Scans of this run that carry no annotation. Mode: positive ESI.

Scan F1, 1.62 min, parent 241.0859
mz,intensity
68.998,3
107.049,10
119.049,7
123.044,8
131.049,57
147.044,51
148.049,2
158.154,3
171.080,7
195.080,9
198.067,3
208.883,11
213.091,55
214.094,6
223.075,5
226.062,7
231.898,2
236.878,5
241.085,100

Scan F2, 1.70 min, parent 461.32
mz,intensity
63.780,4
64.150,18
64.154,47
65.931,5
79.777,4
89.060,100
96.766,8
133.086,25
148.356,5
191.669,4
196.666,4

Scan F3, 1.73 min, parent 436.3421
mz,intensity
50.078,5
56.079,5
57.070,9
102.028,6
149.023,100
212.049,7

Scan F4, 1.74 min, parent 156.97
mz,intensity
53.940,5
74.938,6
78.997,19
97.008,28
106.992,94
115.964,18
125.003,100
126.955,7
133.950,4
133.975,3

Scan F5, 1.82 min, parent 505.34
mz,intensity
64.004,7
64.007,45
88.985,3
89.060,100
90.063,5
133.086,28
212.013,3
326.248,4

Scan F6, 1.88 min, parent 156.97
mz,intensity
53.940,5
63.908,3
74.938,6
78.998,16
97.008,29
106.992,92
115.964,19
125.003,100
126.955,7
133.950,4
133.974,3

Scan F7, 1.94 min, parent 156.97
mz,intensity
53.940,5
74.938,6
78.998,17
97.008,30
106.992,95
115.964,19
125.003,100
126.955,8
133.950,4
133.974,3

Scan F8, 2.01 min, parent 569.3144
mz,intensity
63.892,17
63.895,6
317.861,1
321.684,1
421.082,1
541.168,1
569.314,100

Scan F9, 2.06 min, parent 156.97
mz,intensity
53.940,4
74.938,7
78.997,18
97.008,30
106.992,90
115.964,20
125.003,100
126.955,6
133.974,3

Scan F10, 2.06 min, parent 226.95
mz,intensity
51.990,19
57.071,18
65.964,13
83.107,14
84.056,100
185.928,21
192.911,19
203.938,85
208.944,21
220.906,18

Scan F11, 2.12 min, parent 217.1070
mz,intensity
55.055,10
65.086,6
83.050,17
83.086,4
87.044,5
89.024,6
89.060,8
101.060,13
111.044,69
127.076,8
129.055,11
155.070,100
156.074,5
161.095,3
173.081,49
217.106,25

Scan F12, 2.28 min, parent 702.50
mz,intensity
60.068,1
63.928,1
107.883,1
176.074,1
400.203,1
479.192,1
556.111,1
591.852,1
640.450,1
702.496,100

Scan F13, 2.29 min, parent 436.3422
mz,intensity
57.071,6
63.918,100
71.086,6
87.067,5
123.983,5
149.023,44
185.926,5
203.843,6
339.010,6
377.093,6

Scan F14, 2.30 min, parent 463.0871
mz,intensity
299.018,34
300.023,4
316.021,12
331.044,100
332.047,12

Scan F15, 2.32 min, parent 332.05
mz,intensity
63.928,12
253.014,3
271.023,19
272.027,4
285.853,4
299.018,100
300.022,38
301.025,4
316.021,56
317.024,17
332.048,19

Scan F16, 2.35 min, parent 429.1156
mz,intensity
58.223,5
65.339,22
108.448,5
111.186,5
255.012,5
429.115,100

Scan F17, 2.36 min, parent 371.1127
mz,intensity
85.029,9
89.060,3
105.034,100
114.091,4
123.044,11
159.044,3
161.059,5
185.061,5
189.055,14
213.054,5

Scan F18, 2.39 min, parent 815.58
mz,intensity
64.192,3
64.196,2
491.002,1
815.580,100

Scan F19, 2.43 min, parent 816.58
mz,intensity
60.045,6
199.989,6
292.873,6
763.697,6
788.323,6
816.580,100

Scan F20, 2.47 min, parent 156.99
mz,intensity
53.940,4
74.938,8
78.997,17
97.008,32
106.992,94
115.964,26
125.002,100
126.955,6
133.950,3
133.974,4

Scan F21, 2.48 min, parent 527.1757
mz,intensity
63.888,3
63.891,13
109.029,4
153.054,6
155.070,5
169.049,24
181.049,100
182.053,6
184.073,17
185.081,9

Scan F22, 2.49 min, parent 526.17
mz,intensity
63.920,8
81.034,3
140.046,3
153.054,5
155.070,5
169.049,49
170.053,3
181.049,100
184.073,46
185.080,9

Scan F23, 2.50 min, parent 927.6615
mz,intensity
474.203,1
730.452,1
876.348,1
927.661,100

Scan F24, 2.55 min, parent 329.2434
mz,intensity
114.091,100
132.102,8
227.176,5
228.159,18
245.185,7

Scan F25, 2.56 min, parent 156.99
mz,intensity
53.940,4
74.938,9
78.997,16
92.948,3
97.008,30
106.992,93
115.964,32
125.003,100
126.955,7
133.950,3
133.975,5

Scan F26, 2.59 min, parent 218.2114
mz,intensity
57.070,2
70.066,3
71.086,2
81.070,2
88.076,14
95.086,6
102.092,4
105.070,4
106.086,11
107.085,5
109.101,7
121.102,2
135.116,2
145.101,2
159.116,3
161.132,2
163.111,2
173.132,2
189.091,5
200.201,11
201.165,2
218.211,100

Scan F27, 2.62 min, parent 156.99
mz,intensity
53.940,4
74.938,9
78.998,16
97.008,30
106.992,93
115.964,32
125.003,100
126.956,5
133.950,3
133.975,6

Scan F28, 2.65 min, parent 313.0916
mz,intensity
57.034,5
57.070,17
71.086,8
83.086,5
97.985,4
114.091,5
119.049,4
137.060,7
151.039,100
151.075,25
189.091,17
218.867,18

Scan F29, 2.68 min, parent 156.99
mz,intensity
53.940,4
74.938,9
78.997,16
97.008,28
106.992,90
115.964,27
125.003,100
126.955,6
133.950,3
133.975,5

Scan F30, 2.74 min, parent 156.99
mz,intensity
53.940,3
74.938,10
78.997,16
97.008,30
106.992,93
115.964,32
125.003,100
126.955,6
133.974,6

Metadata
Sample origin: Euphorbiaceae
Acquired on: Q-Exactive Plus
Preparation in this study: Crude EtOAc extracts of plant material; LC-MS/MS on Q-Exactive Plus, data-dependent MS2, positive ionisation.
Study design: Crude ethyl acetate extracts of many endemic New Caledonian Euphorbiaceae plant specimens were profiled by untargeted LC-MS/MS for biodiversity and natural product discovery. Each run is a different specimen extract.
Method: Q-Exactive Plus, ddMS2, positive mode
Material: plant crude extract
Extract: ethyl acetate
Setting: New Caledonia
Data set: New Caledonian Euphorbiaceae part2
Repository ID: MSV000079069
